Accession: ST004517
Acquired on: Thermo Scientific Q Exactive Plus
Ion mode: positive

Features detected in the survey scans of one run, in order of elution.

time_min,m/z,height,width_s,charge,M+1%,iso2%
5.83,298.1495,8.5e5,4,-,-,-
5.84,202.1387,1.9e6,4,2,19,-
5.84,367.1961,5.8e5,4,1,15,-
5.85,448.2749,9.8e5,8,1,24,-
5.85,193.1434,8.2e5,6,1,10,-
5.85,238.2012,6.7e5,11,1,14,-
5.86,393.2092,7.8e5,4,1,16,-
5.86,633.8192,4.5e5,3,2,69,-
5.89,506.1915,9.6e5,3,1,33,-
5.89,174.1125,4.5e5,4,-,-,-
5.90,171.5902,3.5e6,4,2,18,-
5.90,431.2205,2.9e6,4,1,22,2
5.90,508.2493,4.7e5,4,1,22,-
5.91,377.1452,1.9e6,4,1,19,-
5.92,206.0846,4.6e5,4,-,-,-
5.95,304.1656,5.0e5,4,-,-,-
5.98,231.1129,3.0e6,4,1,14,-
5.98,430.2645,1.8e6,4,1,21,-
5.98,385.2066,1.0e6,3,1,18,-
5.99,269.1747,4.3e6,4,1,15,-
5.99,215.1065,3.7e6,3,2,21,-
5.99,429.2052,2.0e6,3,1,22,-
5.99,308.1856,1.2e6,3,1,19,-
5.99,154.5965,7.3e5,3,2,17,-
5.99,251.1642,5.1e5,4,1,14,-
5.99,312.1917,4.7e5,4,1,14,-
5.99,162.1125,4.5e5,5,-,-,-
6.00,450.2443,9.1e5,6,1,21,-
6.00,245.0956,6.8e5,4,-,-,-
6.03,289.1182,4.9e5,4,1,17,-
6.04,391.2074,1.1e6,4,1,18,-
6.07,361.2331,5.5e5,5,1,16,-
6.07,314.2171,4.9e5,4,-,-,-
6.08,328.1964,3.4e6,4,1,13,-
6.08,356.2276,8.8e5,5,1,14,-
6.08,267.1802,6.9e5,11,-,-,-
6.08,311.1698,5.9e5,4,1,13,-
6.08,204.1142,4.8e5,3,-,-,-
6.09,296.1702,6.8e5,4,1,12,-
6.11,282.1334,9.3e5,4,1,14,-
